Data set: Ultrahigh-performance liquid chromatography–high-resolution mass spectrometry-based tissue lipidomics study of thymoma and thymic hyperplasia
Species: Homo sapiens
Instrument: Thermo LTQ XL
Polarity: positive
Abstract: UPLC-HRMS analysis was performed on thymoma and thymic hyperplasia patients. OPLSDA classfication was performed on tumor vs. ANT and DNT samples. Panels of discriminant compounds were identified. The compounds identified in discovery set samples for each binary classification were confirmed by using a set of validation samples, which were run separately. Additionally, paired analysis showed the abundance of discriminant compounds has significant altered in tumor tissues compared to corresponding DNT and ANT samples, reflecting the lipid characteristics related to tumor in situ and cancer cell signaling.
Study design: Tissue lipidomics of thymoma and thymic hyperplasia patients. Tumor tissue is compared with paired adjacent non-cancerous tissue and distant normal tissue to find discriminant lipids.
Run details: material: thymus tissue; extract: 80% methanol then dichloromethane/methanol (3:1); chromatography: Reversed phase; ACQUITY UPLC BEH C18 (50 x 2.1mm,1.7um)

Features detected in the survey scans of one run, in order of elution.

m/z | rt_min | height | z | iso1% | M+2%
200.030 | 3.56 | 3.4e3 | - | - | -
151.061 | 3.58 | 4.8e3 | - | - | -
429.444 | 3.58 | 3.4e3 | - | - | -
429.397 | 3.60 | 9.2e3 | - | - | -
198.159 | 3.60 | 6.9e3 | - | - | -
384.365 | 3.60 | 4.7e3 | - | - | -
385.343 | 3.60 | 4.0e3 | - | - | -
104.107 | 3.62 | 2.6e4 | - | - | -
338.322 | 3.62 | 3.8e3 | - | - | -
200.035 | 3.69 | 4.8e3 | - | - | -
104.070 | 3.71 | 1.0e4 | - | - | -
442.352 | 3.73 | 4.1e3 | - | - | -
429.392 | 3.75 | 7.9e3 | - | - | -
380.389 | 3.75 | 5.0e3 | - | - | -
479.456 | 3.75 | 2.8e3 | - | - | -
152.070 | 3.76 | 7.4e3 | - | - | -
384.337 | 3.78 | 1.2e4 | - | - | -
429.418 | 3.78 | 6.8e3 | - | - | -
384.330 | 3.78 | 5.3e3 | - | - | -
429.435 | 3.78 | 4.1e3 | - | - | -
524.513 | 3.78 | 2.8e3 | - | - | -
492.439 | 3.82 | 4.6e3 | - | - | -
800.126 | 3.82 | 3.0e3 | - | - | -
429.374 | 3.84 | 2.4e4 | 1 | 18 | -
448.390 | 3.84 | 2.1e4 | 1 | 28 | -
270.207 | 3.84 | 3.7e3 | - | - | -
139.086 | 3.84 | 3.1e3 | - | - | -
200.033 | 3.85 | 4.9e3 | - | - | -
161.071 | 3.87 | 4.0e3 | - | - | -
384.336 | 3.89 | 1.1e4 | - | - | -
384.326 | 3.89 | 4.2e3 | - | - | -
768.690 | 3.89 | 3.2e3 | - | - | -
504.475 | 3.91 | 3.6e3 | - | - | -
151.062 | 3.91 | 2.9e3 | - | - | -
431.351 | 3.93 | 3.2e4 | 1 | 22 | -
476.409 | 3.94 | 4.3e4 | 1 | 19 | -
338.333 | 3.96 | 5.3e3 | 1 | 31 | -
384.324 | 3.96 | 4.6e3 | - | - | -
333.334 | 3.96 | 3.1e3 | - | - | -
429.421 | 3.98 | 8.6e3 | - | - | -
